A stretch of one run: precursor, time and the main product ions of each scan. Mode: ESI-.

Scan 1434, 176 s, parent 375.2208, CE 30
279.233:100
280.236:22
61.988:19
314.874:17
274.881:15
226.987:14
59.014:8
292.892:8
82.954:6
315.873:4
317.037:4
332.884:4
316.870:4
275.881:3
254.907:3
276.879:3
217.003:3
232.924:3
279.264:2
124.991:2
293.891:2
78.959:1
294.888:1
333.881:1
208.976:1

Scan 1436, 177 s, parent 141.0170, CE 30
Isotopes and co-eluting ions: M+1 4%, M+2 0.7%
59.014:100
60.017:3

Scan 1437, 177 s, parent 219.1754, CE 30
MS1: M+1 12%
219.175:100
59.014:17
174.992:6
217.003:3
172.958:3
154.947:3
175.996:2
60.017:2
61.988:1
178.986:1

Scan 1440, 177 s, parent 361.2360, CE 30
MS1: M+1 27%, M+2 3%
279.233:100
280.236:21
59.014:18
361.236:10
61.988:3
232.926:2

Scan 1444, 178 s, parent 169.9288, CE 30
61.988:100
84.951:75
82.954:73
125.097:10
169.929:3
167.931:3
127.113:2
89.024:2
153.092:2
153.007:2
111.082:1
127.076:1
150.989:1
59.014:1
126.101:1

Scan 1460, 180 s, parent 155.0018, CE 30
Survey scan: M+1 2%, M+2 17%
59.014:100
94.981:2
60.017:2
91.918:1

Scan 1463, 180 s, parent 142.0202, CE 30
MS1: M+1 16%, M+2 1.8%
59.014:100
60.017:3

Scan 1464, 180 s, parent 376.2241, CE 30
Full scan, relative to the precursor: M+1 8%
279.233:100
280.236:24
226.987:4
281.240:3
314.873:2
59.014:2
274.881:2
217.003:2
61.988:2
82.954:1
292.893:1

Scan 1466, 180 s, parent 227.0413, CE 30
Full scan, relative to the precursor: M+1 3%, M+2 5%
59.014:100
167.020:4
60.017:2

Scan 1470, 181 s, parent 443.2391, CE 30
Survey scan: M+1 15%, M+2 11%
279.233:100
361.236:50
59.014:49
370.869:36
141.017:29
280.236:21
292.891:17
61.988:13
362.240:10
112.986:8
274.882:8
371.868:7
372.865:5
361.278:4
87.008:3
202.988:3
293.891:3
202.100:3
113.062:2
57.034:2
139.942:2
63.034:2

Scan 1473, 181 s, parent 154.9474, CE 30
59.014:100
154.947:44
94.981:3
60.017:2
73.030:1
113.061:1

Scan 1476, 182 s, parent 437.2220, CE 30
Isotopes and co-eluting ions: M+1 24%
437.222:100
279.233:37
59.014:24
61.988:18
174.992:12
372.867:7
280.237:7
371.869:6
394.848:5
377.004:5
274.881:3
393.852:3
393.195:3
395.212:3
370.871:2
354.860:2
234.014:2
94.980:2
89.025:2
88.883:2
178.185:2

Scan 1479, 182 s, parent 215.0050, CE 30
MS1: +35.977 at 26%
59.014:100
174.992:52
154.947:34
172.958:5
155.947:4
196.994:4
132.982:2
213.149:2
213.185:2
91.919:1
89.085:1

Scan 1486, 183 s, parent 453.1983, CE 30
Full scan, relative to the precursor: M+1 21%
172.958:100
154.947:67
61.988:35
370.869:19
279.233:16
392.853:13
173.958:11
155.947:6
59.014:6
394.850:6
371.869:6
82.954:5
280.236:4
372.867:4
274.882:3
91.918:3
393.850:2
346.923:2
334.845:2
174.955:2
142.872:2
385.893:2
339.381:2
388.750:2

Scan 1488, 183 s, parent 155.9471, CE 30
59.014:100
155.947:4
60.017:2
113.061:1
94.981:1

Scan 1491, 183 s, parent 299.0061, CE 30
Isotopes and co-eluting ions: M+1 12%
217.003:100
59.014:62
174.992:24
218.006:8
297.152:5
297.245:4
239.060:2
232.925:2
61.988:2
257.714:2
82.954:1
60.017:1

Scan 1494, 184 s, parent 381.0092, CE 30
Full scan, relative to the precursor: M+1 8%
217.003:100
61.988:57
59.014:18
174.992:12
218.007:6
297.154:5
274.881:4
84.951:3
299.259:2
217.035:2
292.892:2
299.006:2
287.715:2
322.797:2
254.906:1
368.684:1
228.982:1
146.021:1
171.955:1
82.954:1

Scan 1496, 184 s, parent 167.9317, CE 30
82.954:100
61.988:77
84.951:12
125.097:6
76.970:5
149.009:5
167.932:3
94.981:2
150.989:2
166.051:2
153.007:2

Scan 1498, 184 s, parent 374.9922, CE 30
279.233:100
280.236:21
217.003:19
61.988:8
59.014:7
314.874:6
274.881:4
174.992:3
292.892:3
315.873:2
372.868:2
226.987:1
218.007:1
316.872:1
332.884:1
82.954:1

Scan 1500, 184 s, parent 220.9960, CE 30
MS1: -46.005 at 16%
219.175:100
59.014:45
141.017:9
178.985:8
220.996:7
61.988:4
123.902:2
61.018:2
219.007:1
172.958:1

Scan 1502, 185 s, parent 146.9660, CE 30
61.988:100
146.966:1

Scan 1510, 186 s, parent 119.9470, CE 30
61.988:100
59.014:19
93.035:4
119.947:3
118.041:2

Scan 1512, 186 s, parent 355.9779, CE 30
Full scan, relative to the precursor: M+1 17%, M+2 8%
61.988:100
59.014:10
192.958:4
254.913:3
272.925:3
256.909:2
296.955:2
274.972:2
158.830:2
87.008:1
93.886:1
134.104:1
139.991:1

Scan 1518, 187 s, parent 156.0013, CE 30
59.014:100
60.017:2
113.061:2
139.076:1

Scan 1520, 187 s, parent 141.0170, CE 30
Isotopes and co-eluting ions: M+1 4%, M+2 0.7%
59.014:100
60.017:3

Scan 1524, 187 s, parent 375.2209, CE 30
217.003:100
279.233:81
59.014:39
61.988:34
314.874:20
174.992:19
280.236:17
226.987:15
274.881:13
292.892:11
82.954:11
218.006:6
315.873:5
316.871:5
275.881:4
317.037:4
332.883:4
276.879:3
232.925:3
254.906:3
279.264:2
124.991:2
279.201:2
194.940:2
293.893:2
87.009:2
143.072:2
73.030:1
281.243:1
176.928:1
301.005:1
208.977:1
342.862:1
244.885:1

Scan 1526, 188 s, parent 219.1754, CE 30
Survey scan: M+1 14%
219.175:100
59.014:100
174.992:36
217.003:20
175.996:10
60.017:10
178.985:5
61.988:5
61.018:3
172.958:2
176.997:2
154.948:2
132.982:2

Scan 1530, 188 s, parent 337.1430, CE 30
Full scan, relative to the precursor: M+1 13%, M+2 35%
84.951:100
254.906:86
82.954:84
172.958:64
194.940:46
61.988:30
154.948:23
176.929:21
255.233:18
59.014:16
255.906:15
276.943:14
256.906:13
241.218:12
173.958:10
274.971:8
252.914:8
232.924:7
254.962:6
275.974:6
270.928:6
277.943:6

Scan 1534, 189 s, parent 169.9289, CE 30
61.988:100
82.954:71
84.951:71
125.097:9
127.113:3
169.929:2
89.024:2
153.007:2
167.932:2
153.092:2
111.082:2
126.101:1
63.993:1
150.989:1

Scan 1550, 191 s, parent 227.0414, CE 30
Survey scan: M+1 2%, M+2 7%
59.014:100
167.020:4
60.017:2

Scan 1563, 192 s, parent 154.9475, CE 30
59.014:100
154.947:47
60.017:2
94.981:2
95.050:1
111.081:1
73.029:1

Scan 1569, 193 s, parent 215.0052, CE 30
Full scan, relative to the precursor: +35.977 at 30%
59.014:100
174.992:55
154.947:12
132.982:3
215.009:2
196.994:2
155.946:1
91.919:1

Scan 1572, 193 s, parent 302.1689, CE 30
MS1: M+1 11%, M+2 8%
217.072:100
302.168:88
285.135:50
59.014:40
218.073:17
220.996:16
286.137:11
219.069:8
219.005:8
232.925:6
61.988:6
161.064:5
218.006:5
174.993:4
287.135:4
217.003:4
178.986:3
87.009:3
219.978:3
217.051:3
300.261:2
60.017:2
234.920:2
225.249:2
84.951:2
218.979:2
216.085:2
86.106:2
109.899:2
52.955:1

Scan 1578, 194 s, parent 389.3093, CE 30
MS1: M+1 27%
59.014:100
330.893:21
288.882:13
61.988:7
299.027:3
370.870:2
60.017:2
274.881:2
270.870:2
330.855:1
314.873:1
215.093:1

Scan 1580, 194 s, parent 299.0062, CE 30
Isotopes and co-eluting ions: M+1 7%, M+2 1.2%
217.003:100
59.014:46
174.992:24
218.006:8
297.154:2
297.245:2
217.037:2
60.017:1

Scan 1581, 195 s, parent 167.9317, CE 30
82.954:100
61.988:75
84.951:10
125.097:6
76.970:5
149.009:4
167.932:4
150.989:2
166.051:2
94.981:2
153.006:2

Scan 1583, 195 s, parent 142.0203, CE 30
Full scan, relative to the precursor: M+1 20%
59.014:100
60.017:3

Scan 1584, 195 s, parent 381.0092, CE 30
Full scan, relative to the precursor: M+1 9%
217.003:100
61.988:28
59.014:17
174.992:14
218.006:6
274.882:2
297.153:2
220.997:1
299.005:1

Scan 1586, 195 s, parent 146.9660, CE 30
61.988:100

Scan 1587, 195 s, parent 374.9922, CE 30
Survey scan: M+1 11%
217.003:100
59.014:31
174.992:22
61.988:11
279.233:10
218.006:8
314.874:6
274.881:5
292.891:4
374.992:4
226.986:2
82.954:2
280.237:2
372.866:2
315.873:1
332.884:1
232.925:1

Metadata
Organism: Homo sapiens
Instrument: Thermo Q Exactive Orbitrap
Sample: clinical group: treatment-resistant depression; material: blood serum; treatment: ayahuasca; chromatography: Reversed phase; ACQUITY UPLC BEH C18 (50 x 2.1 mm, 1.7 µm)
Title: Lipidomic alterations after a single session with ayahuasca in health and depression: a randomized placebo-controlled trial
